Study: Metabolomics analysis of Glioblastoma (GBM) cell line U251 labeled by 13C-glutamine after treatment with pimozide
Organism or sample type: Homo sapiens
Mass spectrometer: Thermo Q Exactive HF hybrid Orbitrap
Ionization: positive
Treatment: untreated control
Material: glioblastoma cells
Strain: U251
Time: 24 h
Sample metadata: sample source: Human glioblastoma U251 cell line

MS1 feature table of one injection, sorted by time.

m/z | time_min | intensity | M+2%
241.079 | 6.07 | 7.6e5 | -
438.269 | 6.07 | 7.3e5 | -
450.269 | 6.07 | 5.3e5 | -
394.243 | 6.07 | 3.9e5 | -
376.232 | 6.07 | 3.5e5 | -
494.295 | 6.07 | 3.4e5 | -
406.243 | 6.07 | 3.4e5 | -
257.053 | 6.07 | 3.0e5 | -
381.188 | 6.07 | 2.5e5 | -
522.289 | 6.07 | 2.2e5 | -
452.283 | 6.07 | 2.1e5 | -
506.294 | 6.07 | 2.0e5 | -
332.206 | 6.07 | 2.0e5 | -
513.307 | 6.07 | 1.8e5 | -
374.216 | 6.07 | 1.6e5 | -
412.253 | 6.07 | 1.6e5 | -
616.349 | 6.07 | 1.5e5 | -
408.221 | 6.07 | 1.6e5 | -
424.252 | 6.08 | 1.4e5 | -
439.268 | 6.09 | 2.5e5 | -
396.257 | 6.09 | 1.5e5 | -
378.247 | 6.09 | 1.6e5 | -
244.079 | 6.10 | 8.8e5 | -
204.086 | 6.10 | 5.7e5 | -
260.053 | 6.10 | 2.9e5 | -
139.050 | 6.11 | 4.5e5 | -
222.097 | 6.11 | 3.9e5 | -
186.076 | 6.11 | 2.2e5 | -
357.151 | 6.11 | 1.6e5 | -
175.057 | 6.11 | 3.6e5 | -
287.089 | 6.12 | 2.1e5 | -
403.194 | 6.12 | 1.7e5 | -
345.151 | 6.12 | 2.9e5 | -
221.169 | 6.12 | 2.1e5 | -
283.115 | 6.12 | 1.6e5 | -
341.156 | 6.12 | 1.5e5 | -
329.156 | 6.12 | 2.9e5 | -
285.130 | 6.12 | 2.1e5 | -
163.053 | 6.12 | 7.0e5 | -
243.182 | 6.12 | 4.5e5 | -
178.053 | 6.12 | 2.4e5 | -
271.115 | 6.13 | 3.2e5 | -
269.136 | 6.13 | 1.6e5 | -
88.021 | 6.14 | 7.8e5 | -
186.112 | 6.14 | 5.7e5 | -
361.125 | 6.15 | 2.0e5 | -
224.128 | 6.15 | 9.1e5 | -
132.077 | 6.15 | 1.7e5 | -
203.102 | 6.16 | 2.1e5 | -
146.165 | 6.16 | 3.5e5 | -
227.139 | 6.16 | 1.5e5 | -
178.086 | 6.16 | 2.6e5 | -
472.221 | 6.17 | 3.8e5 | -
61.011 | 6.17 | 2.6e5 | -
484.220 | 6.17 | 2.3e5 | -
194.022 | 6.17 | 1.7e5 | -
530.262 | 6.17 | 1.7e5 | -
412.199 | 6.17 | 1.5e5 | -
61.028 | 6.17 | 1.1e6 | -
102.055 | 6.17 | 7.8e5 | -
410.184 | 6.17 | 2.6e5 | -
365.227 | 6.17 | 2.6e5 | -
456.224 | 6.17 | 2.6e5 | -
377.228 | 6.17 | 2.2e5 | -
87.026 | 6.17 | 1.7e5 | -
138.055 | 6.18 | 4.6e5 | -
237.196 | 6.18 | 4.1e5 | -
398.183 | 6.18 | 3.1e5 | -
170.117 | 6.18 | 3.0e5 | -
393.225 | 6.18 | 2.3e5 | -
381.225 | 6.18 | 2.3e5 | -
421.254 | 6.18 | 1.8e5 | -
473.384 | 6.18 | 4.0e5 | -
354.212 | 6.18 | 2.1e5 | -
203.223 | 6.18 | 1.7e5 | -
215.139 | 6.19 | 2.9e5 | -
237.697 | 6.19 | 1.4e5 | -
349.117 | 6.19 | 3.0e5 | -
540.302 | 6.19 | 2.3e5 | -
304.175 | 6.19 | 1.4e5 | -
162.058 | 6.19 | 2.9e5 | -
80.948 | 6.19 | 1.4e5 | -
227.127 | 6.20 | 1.6e5 | -
292.175 | 6.20 | 2.5e5 | -
324.201 | 6.20 | 2.3e5 | -
716.734 | 6.20 | 1.9e5 | -
398.237 | 6.20 | 1.8e5 | -
157.086 | 6.20 | 1.7e5 | -
242.078 | 6.20 | 1.7e5 | -
717.402 | 6.20 | 1.6e5 | -
192.069 | 6.21 | 2.0e5 | -
280.175 | 6.21 | 1.6e5 | -
396.222 | 6.21 | 1.5e5 | -
278.159 | 6.21 | 4.3e5 | -
352.195 | 6.21 | 3.8e5 | -
340.196 | 6.21 | 3.2e5 | -
113.059 | 6.21 | 2.2e5 | -
419.314 | 6.21 | 2.0e5 | -
426.233 | 6.21 | 1.7e5 | -
280.263 | 6.21 | 3.3e5 | -
101.060 | 6.21 | 3.0e5 | -
145.097 | 6.21 | 2.8e5 | -
415.164 | 6.21 | 2.2e5 | -
131.070 | 6.21 | 1.8e5 | -
174.058 | 6.21 | 1.6e5 | -
121.101 | 6.21 | 1.5e5 | -
134.044 | 6.21 | 1.5e5 | -
311.127 | 6.21 | 1.4e5 | -
176.055 | 6.21 | 5.6e5 | -
146.027 | 6.21 | 4.6e5 | -
153.076 | 6.21 | 1.7e5 | -
266.159 | 6.21 | 1.6e5 | -
164.037 | 6.22 | 6.4e5 | -
130.050 | 6.22 | 2.9e5 | -
205.081 | 6.23 | 2.9e5 | -
376.341 | 6.23 | 1.9e5 | -
100.021 | 6.23 | 1.6e5 | -
330.059 | 6.23 | 2.8e5 | -
166.053 | 6.24 | 1.0e6 | -
177.102 | 6.24 | 2.7e5 | -
127.086 | 6.25 | 1.6e5 | -
117.102 | 6.25 | 2.5e5 | -
182.081 | 6.25 | 1.9e5 | -
237.087 | 6.25 | 3.9e5 | -
308.082 | 6.26 | 2.4e5 | -
279.685 | 6.26 | 2.7e5 | -
367.171 | 6.26 | 2.6e5 | -
83.060 | 6.26 | 1.9e5 | -
172.144 | 6.27 | 6.2e5 | -
175.086 | 6.27 | 4.9e5 | -
162.600 | 6.27 | 7.0e5 | -
127.217 | 6.27 | 2.4e5 | -
179.037 | 6.27 | 2.8e5 | -
146.582 | 6.27 | 2.8e5 | -
127.464 | 6.27 | 2.2e5 | -
79.697 | 6.27 | 2.0e5 | -
126.972 | 6.27 | 1.7e5 | -
222.096 | 6.28 | 5.2e5 | -
178.028 | 6.28 | 1.9e5 | -
292.156 | 6.28 | 1.8e5 | -
307.584 | 6.28 | 7.4e5 | -
247.099 | 6.28 | 7.4e5 | 32
126.966 | 6.28 | 2.7e5 | -
332.561 | 6.28 | 2.0e5 | -
80.169 | 6.28 | 1.9e5 | -
356.164 | 6.28 | 9.9e5 | 71
618.173 | 6.28 | 4.7e5 | -
80.172 | 6.28 | 2.5e5 | -
309.591 | 6.28 | 1.0e6 | -
80.397 | 6.28 | 1.8e5 | -
613.156 | 6.29 | 9.1e5 | -
205.052 | 6.29 | 1.6e5 | -
310.092 | 6.29 | 2.6e5 | -
312.099 | 6.29 | 1.8e5 | -
148.096 | 6.29 | 2.1e5 | -
310.590 | 6.30 | 1.9e5 | -
308.082 | 6.31 | 3.1e5 | -
159.113 | 6.31 | 1.5e5 | -
134.117 | 6.31 | 4.5e5 | -
150.077 | 6.32 | 6.1e5 | -
269.976 | 6.33 | 1.7e5 | -
308.086 | 6.33 | 1.7e5 | -
146.092 | 6.33 | 3.6e5 | -
134.060 | 6.34 | 7.3e5 | -
95.085 | 6.34 | 2.1e5 | -
102.091 | 6.34 | 2.9e5 | -
85.028 | 6.34 | 1.4e5 | -
180.086 | 6.34 | 3.4e5 | -
163.109 | 6.34 | 2.9e5 | -
124.075 | 6.34 | 2.7e5 | -
148.060 | 6.34 | 1.6e5 | -
198.097 | 6.34 | 3.0e5 | -
376.341 | 6.34 | 1.8e5 | -
101.060 | 6.35 | 2.6e5 | -
318.190 | 6.35 | 1.9e5 | -
206.047 | 6.35 | 1.5e5 | -
165.065 | 6.35 | 4.2e5 | -
296.257 | 6.35 | 2.3e5 | -
410.237 | 6.35 | 2.2e5 | -
109.101 | 6.35 | 1.8e5 | -
176.037 | 6.35 | 1.6e5 | -
635.138 | 6.35 | 1.6e5 | -
260.149 | 6.35 | 1.4e5 | -
298.149 | 6.35 | 1.6e5 | -
156.042 | 6.36 | 2.7e5 | -
414.232 | 6.36 | 2.4e5 | -
284.127 | 6.36 | 2.0e5 | -
304.175 | 6.36 | 1.6e5 | -
377.227 | 6.36 | 1.5e5 | -
205.118 | 6.36 | 1.4e5 | -
122.081 | 6.36 | 7.2e5 | -
282.279 | 6.36 | 4.8e5 | -
366.211 | 6.36 | 4.7e5 | -
452.248 | 6.36 | 3.1e5 | -
340.195 | 6.36 | 2.8e5 | -
203.052 | 6.36 | 2.5e5 | -
362.216 | 6.36 | 2.1e5 | -
398.237 | 6.36 | 2.0e5 | -
348.200 | 6.36 | 1.9e5 | -
186.112 | 6.36 | 1.8e5 | -
510.289 | 6.36 | 1.7e5 | -
480.279 | 6.36 | 1.5e5 | -
440.248 | 6.36 | 3.7e5 | -
476.393 | 6.36 | 2.6e5 | -
454.263 | 6.36 | 2.4e5 | -
171.101 | 6.36 | 1.7e5 | -
526.285 | 6.36 | 1.4e5 | -
140.068 | 6.36 | 6.5e5 | -
119.083 | 6.36 | 3.2e5 | -
392.227 | 6.36 | 2.6e5 | -
381.224 | 6.36 | 1.5e5 | -
378.211 | 6.37 | 4.5e5 | -
235.165 | 6.37 | 4.5e5 | -
380.227 | 6.37 | 3.6e5 | -
162.050 | 6.37 | 2.8e5 | -
436.253 | 6.37 | 2.1e5 | -
514.284 | 6.37 | 1.9e5 | -
365.227 | 6.37 | 1.7e5 | -
472.274 | 6.37 | 1.5e5 | -
424.253 | 6.37 | 2.3e5 | -
262.050 | 6.37 | 2.0e5 | -
466.263 | 6.37 | 1.7e5 | -
408.222 | 6.37 | 1.7e5 | -
498.290 | 6.37 | 1.6e5 | -
143.081 | 6.37 | 1.5e5 | -
168.065 | 6.37 | 1.5e5 | -
120.090 | 6.37 | 4.4e5 | -
294.154 | 6.37 | 2.5e5 | -
262.164 | 6.37 | 2.3e5 | -
324.200 | 6.37 | 1.9e5 | -
80.948 | 6.37 | 1.4e5 | -
137.096 | 6.38 | 1.6e5 | -
204.086 | 6.38 | 4.5e5 | -
336.201 | 6.38 | 3.3e5 | -
99.044 | 6.38 | 2.9e5 | -
115.075 | 6.38 | 2.7e5 | -
113.060 | 6.38 | 2.3e5 | -
271.074 | 6.38 | 2.2e5 | -
396.222 | 6.38 | 2.0e5 | -
393.224 | 6.38 | 1.7e5 | -
203.138 | 6.38 | 4.0e5 | -
222.096 | 6.38 | 2.5e5 | -
114.055 | 6.38 | 2.0e5 | -
354.211 | 6.38 | 2.0e5 | -
426.232 | 6.38 | 1.9e5 | -
190.071 | 6.38 | 1.8e5 | -
186.076 | 6.38 | 1.7e5 | -
131.070 | 6.38 | 1.5e5 | -
160.096 | 6.39 | 1.6e5 | -
230.078 | 6.39 | 1.4e5 | -
158.092 | 6.40 | 2.2e5 | -
156.101 | 6.40 | 1.7e5 | -
364.195 | 6.40 | 4.2e5 | -
337.159 | 6.40 | 2.8e5 | -
76.076 | 6.41 | 2.6e5 | -
90.091 | 6.41 | 2.9e5 | -
260.052 | 6.41 | 1.8e5 | -
360.200 | 6.42 | 2.0e5 | -
438.232 | 6.42 | 6.7e5 | -
146.165 | 6.42 | 5.7e5 | -
422.237 | 6.42 | 5.6e5 | -
450.232 | 6.42 | 4.4e5 | -
376.195 | 6.42 | 4.4e5 | -
160.034 | 6.42 | 3.5e5 | -
143.069 | 6.42 | 3.3e5 | -
512.268 | 6.42 | 3.2e5 | -
508.274 | 6.42 | 2.9e5 | -
478.263 | 6.42 | 2.7e5 | -
72.072 | 6.42 | 2.6e5 | -
98.060 | 6.42 | 2.2e5 | -
390.211 | 6.42 | 2.1e5 | -
443.249 | 6.42 | 2.0e5 | -
492.278 | 6.42 | 2.0e5 | -
464.246 | 6.42 | 1.9e5 | -
570.310 | 6.42 | 1.9e5 | -
434.237 | 6.42 | 3.2e5 | -
159.043 | 6.42 | 3.0e5 | -
241.167 | 6.42 | 2.7e5 | -
71.068 | 6.42 | 7.9e5 | -
122.084 | 6.42 | 5.7e5 | -
199.064 | 6.42 | 2.5e5 | -
194.048 | 6.43 | 9.9e5 | -
123.091 | 6.43 | 5.0e5 | -
496.274 | 6.43 | 3.4e5 | -
115.716 | 6.43 | 2.6e5 | -
116.426 | 6.43 | 2.4e5 | -
562.407 | 6.43 | 2.1e5 | -
174.123 | 6.43 | 8.1e5 | -
179.140 | 6.43 | 3.0e5 | -
203.223 | 6.44 | 4.4e5 | -
164.128 | 6.44 | 3.4e5 | -
120.101 | 6.44 | 1.0e6 | -
133.124 | 6.44 | 2.3e5 | -
420.222 | 6.44 | 1.7e5 | -
229.154 | 6.45 | 1.9e5 | -
305.133 | 6.45 | 1.8e5 | -
204.123 | 6.45 | 1.4e5 | -
335.144 | 6.45 | 2.3e5 | -
380.227 | 6.45 | 1.5e5 | -
190.071 | 6.46 | 6.2e5 | -
169.085 | 6.46 | 3.2e5 | -
282.279 | 6.46 | 2.9e5 | -
340.195 | 6.46 | 1.8e5 | -
147.580 | 6.46 | 1.8e5 | -
141.090 | 6.46 | 1.4e5 | -
220.081 | 6.46 | 9.9e5 | -
112.050 | 6.46 | 8.8e5 | -
101.059 | 6.46 | 2.0e5 | -
716.058 | 6.46 | 1.6e5 | -
324.200 | 6.46 | 1.5e5 | -
262.164 | 6.46 | 1.4e5 | -
146.582 | 6.47 | 5.0e5 | -
122.081 | 6.47 | 2.3e5 | -
192.123 | 6.47 | 1.6e5 | -
130.050 | 6.47 | 6.6e5 | -
309.591 | 6.47 | 1.7e5 | -
144.102 | 6.47 | 2.3e5 | -
74.071 | 6.48 | 2.5e5 | -
69.045 | 6.48 | 7.8e5 | -
172.119 | 6.48 | 2.8e5 | -
261.144 | 6.49 | 5.3e5 | -
255.097 | 6.50 | 3.6e5 | -
662.058 | 6.50 | 1.4e5 | -
183.086 | 6.50 | 2.5e5 | -
499.056 | 6.50 | 2.6e5 | -
501.053 | 6.50 | 1.8e5 | -
141.066 | 6.51 | 4.2e5 | -
553.059 | 6.51 | 1.4e5 | -
60.057 | 6.52 | 5.4e5 | -
74.060 | 6.52 | 3.1e5 | -
342.043 | 6.54 | 2.4e5 | -
552.060 | 6.54 | 1.7e5 | -
554.055 | 6.54 | 1.4e5 | -
340.046 | 6.56 | 6.0e5 | -
716.057 | 6.56 | 1.6e5 | -
148.096 | 6.56 | 1.5e5 | -
161.092 | 6.56 | 4.0e5 | -
338.049 | 6.56 | 7.5e5 | -
707.072 | 6.56 | 4.1e5 | -
179.040 | 6.56 | 2.3e5 | -
658.064 | 6.56 | 1.7e5 | -
246.090 | 6.57 | 1.1e6 | 7
228.099 | 6.57 | 8.3e5 | -
176.055 | 6.57 | 8.1e5 | -
262.128 | 6.57 | 6.3e5 | -
142.050 | 6.57 | 5.3e5 | -
446.053 | 6.57 | 4.3e5 | -
336.052 | 6.57 | 3.8e5 | -
444.056 | 6.57 | 3.7e5 | -
194.048 | 6.57 | 3.7e5 | -
184.073 | 6.57 | 3.1e5 | -
448.050 | 6.57 | 2.6e5 | -
198.123 | 6.57 | 2.4e5 | -
177.043 | 6.57 | 2.3e5 | -
721.052 | 6.57 | 2.2e5 | -
134.044 | 6.57 | 2.2e5 | -
124.039 | 6.57 | 2.1e5 | -
497.059 | 6.57 | 2.0e5 | -
152.070 | 6.57 | 1.8e5 | -
391.052 | 6.57 | 1.6e5 | -
393.049 | 6.57 | 1.6e5 | -
145.097 | 6.57 | 2.9e5 | -
272.134 | 6.57 | 2.4e5 | -
158.044 | 6.57 | 1.9e5 | -
660.061 | 6.57 | 1.8e5 | -
102.066 | 6.57 | 1.4e5 | -
285.046 | 6.57 | 2.0e5 | -
216.097 | 6.58 | 9.3e5 | -
155.072 | 6.58 | 2.7e5 | -
84.055 | 6.58 | 1.5e5 | -
170.063 | 6.58 | 7.9e5 | -
166.058 | 6.58 | 2.6e5 | -
102.055 | 6.58 | 1.8e5 | -
116.081 | 6.58 | 4.1e5 | -
734.992 | 6.58 | 1.9e5 | -
140.082 | 6.59 | 4.7e5 | -
139.098 | 6.59 | 2.4e5 | -
748.929 | 6.59 | 2.2e5 | -
333.922 | 6.59 | 2.0e5 | -
163.097 | 6.59 | 1.5e5 | -
765.386 | 6.59 | 1.5e5 | -
779.844 | 6.59 | 8.9e5 | -
796.780 | 6.59 | 8.3e5 | 91
136.940 | 6.59 | 7.0e5 | -
340.684 | 6.59 | 4.0e5 | -
266.752 | 6.59 | 3.1e5 | -
792.785 | 6.59 | 3.1e5 | -
486.552 | 6.59 | 2.8e5 | -
605.382 | 6.59 | 2.6e5 | -
257.992 | 6.59 | 2.6e5 | -
802.772 | 6.59 | 2.3e5 | -
753.921 | 6.59 | 2.0e5 | -
840.633 | 6.59 | 2.0e5 | -
836.641 | 6.59 | 1.6e5 | -
264.755 | 6.60 | 1.1e6 | -
750.926 | 6.60 | 9.3e5 | -
334.692 | 6.60 | 9.1e5 | -
190.823 | 6.60 | 8.4e5 | -
794.783 | 6.60 | 6.7e5 | -
800.775 | 6.60 | 4.6e5 | -
